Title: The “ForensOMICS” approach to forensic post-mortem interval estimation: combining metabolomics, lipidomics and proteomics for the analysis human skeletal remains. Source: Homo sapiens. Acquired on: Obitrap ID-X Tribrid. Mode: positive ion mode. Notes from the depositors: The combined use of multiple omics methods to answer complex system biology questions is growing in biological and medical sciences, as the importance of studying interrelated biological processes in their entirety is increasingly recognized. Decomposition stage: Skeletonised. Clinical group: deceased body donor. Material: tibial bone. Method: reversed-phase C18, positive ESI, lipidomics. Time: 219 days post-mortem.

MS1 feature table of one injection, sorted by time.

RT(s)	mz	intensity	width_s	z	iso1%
166	668.531	1.9e5	8	-	-
166	524.372	5.8e5	8	1	28
167	517.472	6.7e5	10	-	-
167	354.337	4.0e5	6	-	-
167	409.367	3.3e5	5	-	-
167	1114.646	3.0e5	6	1	88
167	460.398	1.7e5	6	-	-
167	837.088	4.1e5	7	2	63
167	859.102	3.4e5	9	-	-
167	564.071	2.8e5	7	-	-
168	989.066	5.9e5	11	2	107
168	1036.769	5.8e5	7	1	54
168	1081.799	3.4e5	6	-	-
168	500.379	3.2e5	10	-	-
168	642.513	3.0e5	4	-	-
168	849.598	2.6e5	6	-	-
168	445.452	2.6e5	6	-	-
168	910.122	2.6e5	12	-	-
168	777.576	2.5e5	19	-	-
168	773.616	2.3e5	7	-	-
168	419.436	2.0e5	6	-	-
168	509.446	1.8e5	4	-	-
168	881.617	1.7e5	6	-	-
168	527.456	1.7e5	3	-	-
168	730.531	1.7e5	2	-	-
168	1126.828	1.6e5	4	-	-
168	399.395	2.3e5	6	-	-
169	541.450	4.5e5	7	1	25
169	533.279	2.5e5	4	1	38
169	827.587	2.3e5	5	2	92
169	518.475	2.2e5	14	-	-
169	888.109	2.2e5	7	-	-
169	427.390	1.8e5	5	-	-
169	746.525	1.7e5	7	-	-
170	358.368	5.0e5	5	-	-
170	575.514	4.6e5	10	1	46
170	374.378	2.5e5	5	-	-
170	447.347	7.8e5	5	1	25
170	481.451	5.6e5	6	1	35
170	493.451	4.6e5	8	1	39
170	805.572	3.4e5	8	2	61
170	549.395	3.1e5	6	-	-
170	363.373	3.1e5	6	-	-
170	694.547	2.7e5	12	-	-
170	642.477	2.2e5	10	-	-
170	968.061	2.2e5	8	2	154
170	997.577	2.0e5	4	-	-
170	612.503	1.9e5	10	-	-
170	482.861	1.9e5	5	-	-
171	519.711	4.8e5	8	-	-
171	887.526	3.0e5	5	-	-
171	429.336	2.9e5	8	-	-
171	544.491	2.2e5	11	-	-
171	817.643	1.6e5	4	-	-
171	583.075	2.6e5	5	-	-
171	552.498	2.1e5	10	-	-
172	430.389	3.2e5	7	-	-
172	386.342	3.0e5	6	-	-
172	771.050	8.1e5	7	-	-
172	400.379	3.0e5	6	-	-
172	439.404	2.8e5	5	-	-
173	534.721	2.3e5	7	-	-
173	888.029	2.1e5	10	-	-
173	384.296	2.1e5	10	-	-
174	443.338	2.3e5	3	-	-
174	470.365	2.0e5	7	-	-
174	790.550	1.7e5	10	-	-
174	505.472	4.0e5	6	-	-
174	771.551	2.1e5	10	-	-
174	354.373	1.8e5	6	-	-
174	520.045	1.7e5	6	-	-
174	569.068	1.7e5	18	-	-
175	761.546	4.7e5	6	2	59
175	504.367	3.5e5	9	-	-
175	433.451	3.5e5	5	-	-
175	783.562	3.0e5	7	2	77
176	504.702	4.2e5	5	-	-
176	489.441	2.8e5	6	1	33
176	505.035	1.8e5	3	-	-
176	824.561	1.8e5	4	2	84
176	846.575	1.7e5	6	-	-
176	1151.758	1.7e5	6	-	-
177	427.368	7.3e5	5	1	28
177	578.513	4.0e5	6	-	-
177	448.337	3.4e5	3	-	-
177	541.414	2.4e5	2	-	-
177	441.330	2.2e5	5	-	-
177	646.969	2.1e5	10	-	-
177	757.034	2.1e5	6	-	-
177	448.451	1.8e5	15	-	-
177	888.530	1.8e5	7	-	-
177	436.451	1.8e5	5	-	-
177	460.415	1.7e5	5	-	-
178	717.521	6.3e5	5	2	50
178	531.488	5.7e5	10	-	-
178	517.472	4.2e5	6	-	-
178	504.404	3.1e5	5	1	43
178	739.535	2.8e5	9	2	122
178	559.519	2.7e5	7	1	40
178	447.467	2.5e5	7	-	-
